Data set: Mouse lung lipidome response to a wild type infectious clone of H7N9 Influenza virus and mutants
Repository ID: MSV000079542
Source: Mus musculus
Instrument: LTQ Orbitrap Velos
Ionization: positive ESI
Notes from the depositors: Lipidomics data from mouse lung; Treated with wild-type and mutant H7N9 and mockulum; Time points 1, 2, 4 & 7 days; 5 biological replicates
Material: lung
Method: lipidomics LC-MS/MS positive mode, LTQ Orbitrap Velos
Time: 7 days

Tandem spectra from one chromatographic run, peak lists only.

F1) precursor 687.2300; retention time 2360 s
{"peak_mz": [432.0793,431.0360,430.0284,669.5572,670.4945,589.5886,550.3267,668.6840,356.0511,358.1269,429.1702,343.9509,355.1240,372.1087,375.3741,357.0968,341.9479,195.0471,343.0312,349.3270,450.2050,237.0759,627.2996,447.2576,451.2735,220.2460,570.3994,598.9995,307.2116,531.3682,371.1246,533.4210,678.1074,582.1827,606.5752,295.1009],
 "height": [100,86,46,40,20,20,18,15,14,14,14,12,12,12,12,10,10,9,9,9,8,8,8,8,7,7,7,7,7,7,7,7,6,6,6,6]}

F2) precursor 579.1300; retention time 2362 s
{"peak_mz": [561.4593,563.1414,560.5381,357.0733,417.2200,491.1440,355.0142,223.0691,221.0560,356.0465,570.5470,521.2714,533.7610,519.3772,281.0220,415.0959,222.0505,543.4314,562.4457,283.2158,548.1992,416.2864,266.1376,438.4207,517.4965,504.4900,534.4879,505.3173,239.1450,520.1794,475.2702,253.2816,503.2859,341.1223,194.9813,265.3174],
 "height": [100,71,37,32,29,26,25,21,20,18,16,16,16,15,14,13,13,11,10,10,10,10,9,9,8,8,8,8,8,7,7,7,7,7,6,6]}

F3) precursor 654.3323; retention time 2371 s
{"peak_mz": [637.3434,489.1153,636.4651,591.4562,609.5556,596.3876,505.0117,459.1959,638.1605,549.1649,573.5400,469.4662,619.5037,555.3040,530.5101,524.1666,595.0170,433.2047,618.5194,598.3328,538.8751,431.0513,447.1489,416.8060,415.0603,593.3318,550.5897,491.4358,402.4000,526.2689,423.4868,428.8116,270.2346,392.1004,383.1462,340.0329],
 "height": [100,47,40,27,22,17,13,11,10,9,8,8,7,7,7,7,6,6,6,6,6,6,5,5,5,5,5,5,4,4,4,4,4,4,4,4]}

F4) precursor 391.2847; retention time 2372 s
{"peak_mz": [279.0748,148.9290,113.0755,261.0467,166.9973,373.2729],
 "height": [100,94,34,24,21,8]}

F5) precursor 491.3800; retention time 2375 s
{"peak_mz": [446.3284,403.0428,473.4695,445.4676,433.4672,431.2771,403.9540,447.1719,400.9254,472.8612,402.0609],
 "height": [100,20,17,10,8,6,5,4,3,3,3]}

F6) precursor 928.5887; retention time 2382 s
{"peak_mz": [623.5775,286.9586,928.5864,883.5597,287.9667,664.3313],
 "height": [100,27,12,4,4,4]}

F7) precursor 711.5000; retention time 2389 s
{"peak_mz": [575.5741,449.3164,301.2361,455.2930,319.3344,375.3096,263.3005,393.2095,210.9680,245.2243,154.9835,473.4070,399.2904,283.3082,557.5991,503.3970,637.5295,655.6161,189.1501,475.3707,195.1153,313.3451,501.5068,613.7034,175.1402,173.1123,539.6451,693.6584,431.2662,295.2826,373.2825,429.3409,217.2689,165.1700,666.4752,163.1905],
 "height": [100,47,39,36,34,33,30,30,22,21,21,11,10,10,9,8,7,7,7,6,6,6,6,6,5,5,5,5,5,5,5,4,4,4,4,4]}

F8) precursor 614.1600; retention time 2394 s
{"peak_mz": [597.0145,299.0507,297.0550,357.0314,283.0468,281.0753,595.7711,355.0973,282.0325,356.1262,298.0631,301.0683,359.1445,373.1453,358.1078,300.1302,375.0352,551.5307],
 "height": [100,23,20,18,14,12,10,8,7,6,6,6,5,5,5,4,4,3]}

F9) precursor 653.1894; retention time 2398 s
{"peak_mz": [635.0045,447.2200,637.0286,590.5883,597.3285,589.4792,617.1158,607.7596,468.3880,635.6644,341.3238,608.6231,369.3276,195.0797,297.3067,593.4544,592.6171,367.3022,595.4379,521.2988,339.2595,463.2329,522.2075,579.3821,342.3896,643.8059,467.3651,523.2418,157.1168,577.4639,490.3001,187.1228,572.4631,609.4657,594.5164,610.5013],
 "height": [100,73,51,45,39,37,31,30,26,25,25,25,20,18,18,18,17,16,16,15,15,15,14,14,14,13,12,12,12,12,12,12,11,11,11,11]}

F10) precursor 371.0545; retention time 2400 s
{"peak_mz": [328.9606,355.0572,259.1237,194.9556,353.1694,294.9587,310.9844,241.1177,128.9915,147.0246,268.8074],
 "height": [100,76,27,24,19,14,12,9,8,8,6]}

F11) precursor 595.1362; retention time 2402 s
{"peak_mz": [576.5084,577.5311,184.0808,355.2625,356.2283,281.0802,550.5425,549.6973,531.5280,535.3766,497.5757,534.4995,536.2339,449.1478,551.4125,537.3597,519.4052,297.1671,483.3854,559.4954],
 "height": [100,84,31,10,9,9,8,7,6,6,5,5,5,4,4,4,3,3,3,3]}

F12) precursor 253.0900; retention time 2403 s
{"peak_mz": [210.9358,235.0997,195.0467,217.1512,193.1022,225.1958,197.1842,169.0512,125.0328,207.1912,137.0024,175.0719,177.0963,179.1121,133.0353,111.1108,141.0458,183.2117,236.0695,109.1246],
 "height": [100,86,66,23,14,12,8,8,7,6,6,6,5,5,4,4,4,3,3,3]}

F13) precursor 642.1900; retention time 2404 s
{"peak_mz": [597.0141,593.0966,371.0151,297.0445,299.0478,355.0477,281.0077,283.0139,445.1575,298.0361,357.0522,300.9721,299.8691,356.1394,282.1188,223.0604,607.2326,577.1990,578.7737,375.0766,374.1519,242.0875,373.0829,624.3290,623.5056,207.0307,492.0415,614.3797,584.1268,597.6393,442.1053,395.3654],
 "height": [100,86,64,55,52,50,48,48,33,19,18,17,16,14,14,14,13,10,8,8,7,7,6,6,5,4,4,3,3,3,3,3]}

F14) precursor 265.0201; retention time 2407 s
{"peak_mz": [247.1979,205.1443,189.1521,219.0835,206.8873,169.0869,223.1522,137.1436,237.1484,246.2197,229.2330,125.0386,149.0322,177.0188,109.0888,151.1426,135.0565,221.2401,167.0135,187.1328,209.1035,173.0690,95.0783,121.1263,248.9359,191.1922,97.0676,222.0786,178.1276,165.2058,248.1411,110.9879,141.1773,211.1215,195.0410,128.9683],
 "height": [100,24,17,15,14,13,12,10,9,9,8,8,7,6,6,5,5,5,5,5,5,5,5,4,4,4,4,4,4,4,4,4,4,4,3,3]}

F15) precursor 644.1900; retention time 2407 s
{"peak_mz": [595.2070,599.2488,299.1044,371.0862,373.0712,357.0902,626.4741,283.0228,627.5489,447.1357,356.0396,598.2439,284.0800,296.9794,301.0657,609.1053,285.0204,300.0544,358.0820,372.1481,281.0692,625.5592,581.3136,355.1156,545.4658,593.2741,222.9663,375.9807,297.9294,580.4542,597.4425,445.1875,359.0420,579.1402,393.4178,282.0986],
 "height": [100,38,30,26,25,24,22,18,15,14,13,12,12,12,12,10,10,10,9,8,8,6,6,6,6,6,6,6,6,5,5,5,5,5,5,4]}

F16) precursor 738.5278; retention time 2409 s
{"peak_mz": [738.5323,597.5162,720.7385,375.2349,693.5986,602.7008,640.6490,721.7162,675.4756,657.7222,553.6021,475.3848,476.2486,184.0559,455.3206,301.3516,637.4491,456.3517,566.6343,584.5453,364.2373,155.0498,267.2247,283.2500,371.1956,461.5155,695.5161,528.5306,403.3556,650.5208,210.8535,679.6479,406.3339,492.2785,199.0328,679.0087],
 "height": [100,71,45,36,32,17,14,13,13,12,12,12,9,9,9,9,9,8,7,6,6,6,6,6,6,6,5,5,5,5,5,5,5,5,5,5]}

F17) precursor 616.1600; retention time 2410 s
{"peak_mz": [599.1838,598.5290,299.0646,283.1031,597.6074,301.1574,284.0272,298.1344,282.1377,375.1377,357.1135,285.0584,281.0922,581.2722,580.6273,607.3078,300.0383,297.1422,596.7628,553.4407,557.6400,517.4623,572.4870,302.1373,358.0923,359.0547,217.2153],
 "height": [100,46,27,22,19,16,14,11,11,10,10,8,8,8,6,6,5,5,4,4,4,4,4,4,3,3,3]}

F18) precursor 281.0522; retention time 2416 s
{"peak_mz": [263.2727,245.2099,235.2291,221.1740,264.2099,207.1089,265.1127,153.1685,195.1275,238.3005,117.1548,205.2253,220.1938,163.1624,113.0294,137.0781,249.0620,209.0986,223.2623,205.9769,161.1951,169.0265,225.2310,198.0647,236.1597,168.1873,149.0735],
 "height": [100,23,18,16,12,11,9,8,7,7,7,6,6,5,5,5,4,4,4,4,4,4,3,3,3,3,3]}

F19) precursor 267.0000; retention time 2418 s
{"peak_mz": [249.1773,211.0839,169.1413,231.2439,209.1736,239.2432,221.2248,250.0498,123.1175,137.1253,155.1488,203.1719,193.1520,207.2315,225.1854,191.1469,181.0741,132.9919,232.1892,113.1218,235.1924,208.2566,143.1527,161.1513,151.0698,149.1444,138.1105,173.0930,171.1953],
 "height": [100,32,27,23,21,18,15,15,12,10,9,9,8,7,6,6,6,5,4,4,4,4,4,4,4,4,3,3,3]}

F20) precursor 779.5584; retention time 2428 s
{"peak_mz": [761.5792,339.3329,361.3741,625.5554,387.3587,594.5631,705.4792,269.1896,525.2992,313.3669,607.5559,762.6704,721.7446,549.6054,524.3325,719.5420,231.0587,649.4910,537.5295,287.2532,734.5817,551.3785,683.5762,184.0814,475.4030,723.6697,562.6085,681.5468,743.4639,638.5127,679.5839,560.7699,667.5098,656.5176,602.8380,601.4579],
 "height": [100,27,20,20,18,16,14,14,13,12,11,10,9,8,8,7,7,7,7,6,6,6,6,6,5,5,5,4,4,4,4,4,3,3,3,3]}

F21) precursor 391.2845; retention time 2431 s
{"peak_mz": [279.0562,148.9314,113.0476,166.9437,261.0591,71.0799,373.2575,279.6956],
 "height": [100,92,40,20,19,13,7,4]}

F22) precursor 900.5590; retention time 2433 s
{"peak_mz": [840.5375,882.5863,883.4982,813.4561,842.6892,715.7244,601.7681,640.6440,841.7012,855.6345,837.6783,864.7759,616.4271,865.9058,752.4929,629.6139,569.4703,502.3994,570.2953,819.7001,827.1044,528.4890,345.1997,572.0154,568.5444,824.6355,522.8442,587.9756,595.6316,866.7286,529.7964,645.5343,686.1162,603.5442,713.7515,624.3680],
 "height": [100,51,38,37,31,26,25,25,18,16,15,15,13,12,12,11,10,9,9,9,8,8,8,8,7,7,7,7,7,6,6,6,6,6,6,6]}

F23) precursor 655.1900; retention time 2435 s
{"peak_mz": [637.5699,638.4535,592.5580,597.4672,609.4858,636.7163,550.2955,573.5223,459.1690,311.2305,325.2134,447.4071,599.3458,283.2536,574.6027,195.1501,417.1228,610.5546,460.1582,619.7318,490.2733,371.3931,525.4556,579.5970,435.3076,639.3295,155.1191,595.3576,315.1111,591.9504,556.6906,161.1470,504.1602,418.2676,593.4917,596.8069],
 "height": [100,89,49,43,41,37,32,31,24,24,23,23,22,22,22,21,21,21,20,20,18,18,18,18,17,16,15,15,15,14,13,13,12,12,12,12]}

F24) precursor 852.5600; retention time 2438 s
{"peak_mz": [834.7377,794.5852,667.6851,792.6281,698.5211,765.5371,386.2558,835.6506,385.2206,523.4400,653.6149,623.6482,680.6157,729.3975,579.2141,592.6536,789.5631,767.4725,599.7012,524.3148,771.8167,751.7161,711.7521,288.1923,497.4851,608.4457,634.4517,539.5818,532.4333,752.4443,593.5412,747.5449,487.4289,686.7058,624.5293,768.9164],
 "height": [100,71,51,29,27,23,23,21,18,15,14,14,13,12,11,11,10,10,10,10,10,9,9,9,8,8,7,7,7,7,7,7,7,7,7,6]}

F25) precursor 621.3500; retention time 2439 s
{"peak_mz": [621.3491,415.1798,225.0676,239.0831,229.0987,337.1930,281.1302,433.1539,161.0961,285.1614,509.1846,173.0363,295.1460,565.2847,279.1146,271.2061,351.2085,149.0365,223.0519,453.1224,215.1432],
 "height": [100,39,22,19,15,10,5,5,4,3,2,2,2,2,2,2,2,2,2,2,1]}

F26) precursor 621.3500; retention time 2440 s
{"peak_mz": [415.2297,565.3223,239.1081,225.0292,337.2008,229.0653,416.2428,509.2807,433.2063,161.0617,335.2165,603.5493,271.2950,566.4164,281.1796,173.0718,602.6629],
 "height": [100,42,18,16,15,12,12,11,7,7,7,5,5,5,4,4,3]}

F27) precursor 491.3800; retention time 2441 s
{"peak_mz": [446.3836,473.3658,445.2329,403.0693,431.3829,449.3575,474.3723],
 "height": [100,19,14,8,5,4,3]}

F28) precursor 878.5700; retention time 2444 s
{"peak_mz": [791.4764,693.6499,861.5204,860.5255,286.9807,577.7356,579.6167,591.6561,818.5875,605.5367,792.6133,700.5383,655.5328,833.6361,844.6310,604.6115,764.4760,280.0684,624.5970,607.5995,580.2343,596.4790,707.4922,575.7736,613.4502,337.2839,573.4542,757.5383,599.6903,369.4269,784.3934,576.6016,798.7637,718.5759,755.6592,842.5806],
 "height": [100,82,77,72,62,39,28,21,20,20,17,16,16,16,15,14,13,12,12,11,11,11,11,11,11,11,10,10,10,10,9,9,9,9,9,9]}

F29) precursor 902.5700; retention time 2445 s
{"peak_mz": [286.9575,844.6591,884.7241,647.3986,603.6949,639.6493,470.4503,455.5060,469.4604,817.7299,597.6029,717.5350,741.6324,599.3536,815.5491,287.7794],
 "height": [100,21,9,8,8,8,5,5,5,4,4,3,3,3,3,3]}

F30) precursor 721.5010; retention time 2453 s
{"peak_mz": [703.5543,184.0250,661.6284,595.5612,623.5784,704.5969,658.6801,465.3073,678.3811,185.1201,625.1238,549.7743,578.6945,663.5093,686.5643,591.4116,580.5087,640.7341,688.6625,619.4167,618.4359,417.1649,415.3590,445.3592,353.1219,311.3781,603.5637,675.7704,195.0401,323.3613,597.7090,313.2707,496.5389,612.5759,533.5802,536.4351],
 "height": [100,60,31,31,21,20,15,14,14,13,11,11,11,10,9,9,9,9,9,9,8,8,7,7,7,7,7,7,7,7,7,6,6,6,6,6]}

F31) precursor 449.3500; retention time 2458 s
{"peak_mz": [313.2338,309.1043,308.1488,141.0419,142.0636,291.0993,290.0800,85.0826,431.2856,307.1534,289.1603,99.0060,433.0843,86.1139,143.0358,393.1737,154.9810,83.1148,404.2591,100.0912,167.0299,389.2270,169.0630,168.0687,148.9613,211.0180,432.4123,386.2164,391.3005],
 "height": [100,72,63,61,57,43,42,29,26,20,16,14,13,12,11,11,9,8,8,7,7,7,6,5,5,4,4,3,3]}

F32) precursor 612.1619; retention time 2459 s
{"peak_mz": [355.0699,299.0618,281.0512,223.0635,225.0426,285.0097,297.0830,357.0690],
 "height": [100,89,77,57,17,11,11,6]}

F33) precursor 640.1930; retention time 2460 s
{"peak_mz": [280.9809,296.9846,594.9914,355.0440,298.9563,372.9867,371.1056,577.4230,622.4211,298.0945,593.5152,583.5006,283.0702,281.8172],
 "height": [100,99,86,43,24,19,16,11,6,6,5,4,3,3]}

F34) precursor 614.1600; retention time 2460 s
{"peak_mz": [357.0676,299.0616,301.0593,281.0512,223.0634,283.0486,355.0706,356.0703,300.0627,225.0569,282.0514,224.0641,297.0825,442.9242,422.9334,109.1297,222.8260,378.2756,282.8208],
 "height": [100,71,70,64,56,52,51,35,30,29,28,18,11,8,7,6,6,6,5]}

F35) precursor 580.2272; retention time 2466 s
{"peak_mz": [371.0661,562.4516,445.1082,563.8076,535.4436,517.5149,561.4053,221.1891,522.5386,499.3614,503.0222,355.0881,450.5076,475.1615,506.4831,420.4328,239.0617,183.9470,324.2572,536.5199,423.3756,481.4120,519.3325,394.2307,549.3548,379.3951],
 "height": [100,40,38,32,23,12,12,9,9,8,7,7,6,5,5,4,4,4,4,4,3,3,3,3,3,3]}

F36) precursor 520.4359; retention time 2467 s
{"peak_mz": [475.3128,502.3753,503.3210,504.0864,457.3091,356.0597,430.1177,439.3308,390.1396,385.2477,460.7586,501.4108,441.3320,419.2203,281.1082,429.1820,485.3601,282.0670,465.0398,169.1441,423.2545,421.3083,417.1258,109.1156,416.0907,156.9582,123.0403,462.3142,446.2995,355.2128,276.1688,318.2847,347.3778,484.4193,225.0448,400.9121],
 "height": [100,69,52,26,24,20,16,15,14,13,9,9,8,8,7,7,6,6,6,6,6,6,5,5,5,5,5,5,5,5,5,4,4,4,4,4]}

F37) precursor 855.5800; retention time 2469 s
{"peak_mz": [837.7098,781.4636,670.6049,611.6456,683.5820,701.6388,231.0587,625.4084,617.1819,838.6062,550.5605,543.2490,214.9711,624.6154,679.5118,359.2370,389.1973,797.6467,714.7083,623.6554,601.2576,768.6012,599.3635,497.5287,638.8375,774.9346,778.8508,779.7699,795.5288,765.5455,751.4630,756.8386,637.6204,761.7119,744.5360,809.7444],
 "height": [100,88,71,50,39,38,33,33,29,28,27,25,24,20,19,19,18,18,17,17,17,16,14,14,14,13,12,12,12,12,11,11,11,11,11,10]}

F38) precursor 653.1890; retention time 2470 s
{"peak_mz": [447.1265,635.5406,597.0317,608.5375,634.5275,590.4150,636.8885,468.4527,397.3258,391.1928,607.6432,595.3790,589.6710,195.0207,283.2118,341.2693,255.1897,339.2055,593.6371,369.2365,183.2033,325.2070,571.5269,263.1792,481.5366,367.2384,327.2589,342.2409,401.2170,267.1492,572.6116,491.1718,630.5491,616.6564,523.3970,517.6149],
 "height": [100,96,49,41,39,36,33,33,31,31,29,26,21,20,19,19,18,18,17,17,16,16,16,16,15,15,15,15,14,14,14,13,13,13,12,12]}

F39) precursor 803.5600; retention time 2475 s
{"peak_mz": [184.0734,219.1743,220.1777,185.0771,221.1817],
 "height": [100,25,20,11,5]}

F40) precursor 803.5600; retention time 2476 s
{"peak_mz": [219.0969,786.2449,220.0982,221.0947,730.5414,183.9799,729.6179,203.1430,784.8555,562.2701,204.1284,618.5396,561.2859],
 "height": [100,84,78,19,11,9,7,7,5,4,4,4,3]}
